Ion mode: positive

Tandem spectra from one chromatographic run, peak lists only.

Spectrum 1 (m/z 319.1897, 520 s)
(319.1891 100)
(301.1788 64)
(273.1841 38)
(107.0854 30)
(283.1686 25)
(119.0854 23)
(145.1008 23)
(157.1012 23)
(171.1167 23)
(255.1743 23)
(161.0959 22)
(81.0698 22)
(95.0854 21)
(301.1420 20)

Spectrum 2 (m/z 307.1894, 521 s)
(99.0439 100)
(307.1884 63)
(289.1786 20)
(249.1481 12)
(109.1009 11)
(111.0801 11)
(271.1689 11)
(261.1842 9)
(247.1693 9)
(145.1010 9)
(159.1164 9)
(107.0853 8)
(243.1733 8)
(169.1221 8)

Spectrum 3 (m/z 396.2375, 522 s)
(83.0492 100)
(165.0908 93)
(95.0490 45)
(139.1115 37)
(361.2003 35)
(95.0853 34)
(179.1425 33)
(121.1009 31)
(378.2260 27)
(396.2361 27)
(107.0855 26)
(123.0804 25)
(93.0698 22)
(343.1891 22)

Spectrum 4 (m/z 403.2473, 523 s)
(95.0853 100)
(133.1009 90)
(169.0860 65)
(137.0958 61)
(109.1009 60)
(403.2484 44)
(161.1320 39)
(105.0697 39)
(131.0854 39)
(119.0853 38)
(151.0751 34)
(107.0854 34)
(93.0697 34)
(123.0801 31)

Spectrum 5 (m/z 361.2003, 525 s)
(361.1989 100)
(343.1896 36)
(95.0853 20)
(119.0853 20)
(157.1011 20)
(107.0854 19)
(121.1011 18)
(145.1010 18)
(133.1009 18)
(283.1672 16)
(123.0802 16)
(81.0697 16)
(171.1166 16)
(105.0697 15)

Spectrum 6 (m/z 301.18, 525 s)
(301.1785 100)
(283.1683 32)
(91.0541 29)
(157.1009 20)
(145.1010 19)
(159.1163 18)
(171.1162 17)
(199.1117 17)
(119.0856 16)
(241.1219 16)
(255.1385 15)
(255.1737 15)
(93.0696 15)
(195.1167 15)

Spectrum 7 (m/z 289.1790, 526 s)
(289.1791 100)
(271.1691 44)
(151.0752 31)
(109.0646 18)
(229.1591 18)
(187.1118 17)
(169.1220 17)
(175.1115 16)
(243.1747 16)
(185.1326 16)
(133.1010 16)
(159.1166 16)
(173.0957 16)
(271.1335 15)

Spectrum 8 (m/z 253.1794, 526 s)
(217.1583 100)
(235.1688 74)
(193.1582 54)
(175.1480 53)
(177.1270 50)
(159.1166 50)
(125.0959 48)
(107.0854 47)
(253.1791 47)
(119.0853 45)
(181.0856 44)
(95.0490 42)
(133.1009 42)
(137.0958 41)

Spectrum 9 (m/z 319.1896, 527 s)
(319.1891 100)
(301.1786 58)
(273.1844 29)
(171.1167 27)
(283.1687 26)
(107.0854 26)
(99.0438 25)
(157.1012 23)
(119.0851 21)
(95.0854 20)
(301.1426 20)
(145.1013 19)
(81.0699 19)
(135.0801 19)

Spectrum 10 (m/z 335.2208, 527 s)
(335.2203 100)
(317.2108 67)
(317.1740 67)
(257.1532 59)
(109.1011 57)
(133.1009 50)
(81.0699 47)
(107.0853 46)
(299.1996 44)
(159.1166 42)
(95.0854 41)
(137.0961 40)
(93.0698 40)
(271.1686 40)

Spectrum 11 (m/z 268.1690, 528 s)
(268.1690 100)
(174.1275 80)
(159.1040 17)
(158.0961 10)
(145.0885 7)
(172.1117 3)
(146.0959 3)
(148.1113 3)
(160.1118 2)

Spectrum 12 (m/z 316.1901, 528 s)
(286.1793 100)
(230.1535 55)
(316.1938 45)
(298.1849 10)
(121.1010 8)
(95.0855 7)
(123.0800 7)
(267.1585 7)
(85.0648 4)
(299.1626 4)
(275.1629 4)
(159.1172 3)
(119.0856 3)
(125.0596 3)

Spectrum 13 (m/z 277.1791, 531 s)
(277.1778 100)
(137.0595 85)
(259.1684 33)
(157.1009 21)
(231.1743 21)
(259.1324 20)
(107.0853 19)
(119.0855 19)
(161.0959 19)
(217.1223 18)
(81.0700 17)
(133.1010 17)
(231.1379 17)
(95.0853 16)

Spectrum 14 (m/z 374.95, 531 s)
(301.8990 100)
(220.9833 27)
(222.9813 26)
(374.9522 9)
(332.9426 2)

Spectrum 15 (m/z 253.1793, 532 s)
(217.1584 100)
(235.1688 57)
(135.0802 45)
(107.0854 39)
(175.1479 35)
(159.1166 33)
(193.1582 33)
(177.1271 32)
(125.0959 31)
(253.1803 30)
(121.1010 30)
(137.0958 27)
(109.1010 27)
(83.0855 23)

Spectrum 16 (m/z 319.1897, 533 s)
(319.1891 100)
(301.1789 54)
(273.1845 31)
(159.1167 23)
(107.0854 21)
(283.1685 21)
(109.1009 20)
(157.1012 20)
(171.1167 20)
(119.0854 19)
(145.1012 19)
(81.0700 18)
(95.0853 18)
(121.1008 17)

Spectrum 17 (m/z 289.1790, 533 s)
(289.1786 100)
(271.1685 53)
(151.0751 35)
(243.1742 20)
(229.1579 18)
(171.1163 17)
(185.1324 17)
(145.1012 16)
(119.0854 16)
(95.0854 15)
(109.0648 15)
(187.1121 15)
(157.1016 14)
(225.1631 14)

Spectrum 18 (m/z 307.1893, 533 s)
(307.1881 100)
(289.1788 49)
(271.1687 33)
(109.0647 25)
(261.1848 25)
(109.1011 23)
(243.1745 23)
(133.1011 23)
(159.1167 22)
(145.1011 22)
(231.1378 22)
(119.0852 21)
(107.0853 21)
(93.0697 20)

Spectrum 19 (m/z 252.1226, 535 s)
(252.1226 100)
(196.0601 88)
(224.0915 83)
(178.0493 3)

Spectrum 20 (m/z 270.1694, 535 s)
(253.1429 100)
(217.1221 24)
(161.1322 24)
(235.1326 21)
(121.1009 18)
(270.1689 13)
(123.0801 12)
(167.1063 8)
(137.0958 8)
(179.0701 7)
(217.1558 4)
(253.1788 4)
(195.1013 4)
(235.1678 4)

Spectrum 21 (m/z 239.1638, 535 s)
(109.1010 100)
(137.0959 73)
(239.1634 53)
(221.1532 30)
(163.0751 13)
(119.0854 12)
(105.0333 11)
(135.0800 11)
(95.0854 11)
(107.0854 10)
(123.0803 9)
(193.1585 9)
(121.1008 9)
(81.0699 9)

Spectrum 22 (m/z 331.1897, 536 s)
(331.1886 100)
(313.1789 31)
(285.1841 18)
(107.0852 15)
(267.1739 13)
(119.0852 13)
(109.1010 13)
(271.1691 12)
(295.1680 12)
(171.1169 12)
(133.1005 12)
(157.1013 11)
(159.1164 11)
(81.0700 10)

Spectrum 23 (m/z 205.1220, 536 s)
(122.0725 100)
(121.0647 27)
(205.1220 24)
(107.0490 17)
(145.1010 8)
(159.1167 8)
(187.1113 4)
(163.1115 4)
(121.1011 4)
(95.0491 4)
(119.0853 3)
(105.0698 3)
(107.0857 2)
(131.0849 2)

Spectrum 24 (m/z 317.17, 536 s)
(317.1733 100)
(299.1629 34)
(271.1688 27)
(107.0854 24)
(257.1536 22)
(109.1009 21)
(299.1994 19)
(145.1009 19)
(133.1011 18)
(171.1166 18)
(93.0697 18)
(105.0699 18)
(81.0698 17)
(119.0855 16)

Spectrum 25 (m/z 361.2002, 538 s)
(361.1991 100)
(127.0388 43)
(343.1896 22)
(107.0851 15)
(329.1727 14)
(159.1173 13)
(95.0852 13)
(269.1528 13)
(81.0698 12)
(145.1010 12)
(157.1014 11)
(149.0958 11)
(119.0853 11)
(121.1009 11)

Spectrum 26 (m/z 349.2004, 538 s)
(349.1995 100)
(233.1168 89)
(331.1888 31)
(107.0856 23)
(149.0594 23)
(119.0853 22)
(171.1165 20)
(157.1008 20)
(313.1793 20)
(303.1935 19)
(285.1840 19)
(95.0854 18)
(149.0956 18)
(121.0647 17)

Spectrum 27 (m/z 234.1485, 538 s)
(206.1537 100)
(188.1430 84)
(146.0961 17)
(132.0805 12)
(234.1483 10)
(95.0854 10)
(122.0598 9)
(94.0650 9)
(93.0572 7)
(118.0649 7)
(104.0493 5)
(159.1039 5)
(113.0958 3)
(106.0649 3)

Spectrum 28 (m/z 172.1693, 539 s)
(172.1693 100)
(88.0756 18)
(102.0912 11)
(116.1068 3)
(109.1010 3)
(148.9769 2)
(89.0708 2)
(85.1008 1)
(95.0854 1)
(130.1225 1)
(83.0854 1)
(86.0599 1)
(130.9661 1)

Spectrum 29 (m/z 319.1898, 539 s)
(319.1890 100)
(301.1789 45)
(273.1841 32)
(121.1010 25)
(107.0853 24)
(145.1012 23)
(81.0699 22)
(133.1010 22)
(149.0960 21)
(93.0697 21)
(109.1011 21)
(283.1687 21)
(159.1165 20)
(119.0852 19)

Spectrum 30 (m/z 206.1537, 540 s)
(188.1431 100)
(206.1535 73)
(146.0961 28)
(132.0806 23)
(93.0572 16)
(94.0649 14)
(118.0650 12)
(188.1066 12)
(116.0526 10)
(159.1040 9)
(104.0491 8)
(145.0884 6)
(130.0647 6)
(95.0853 6)
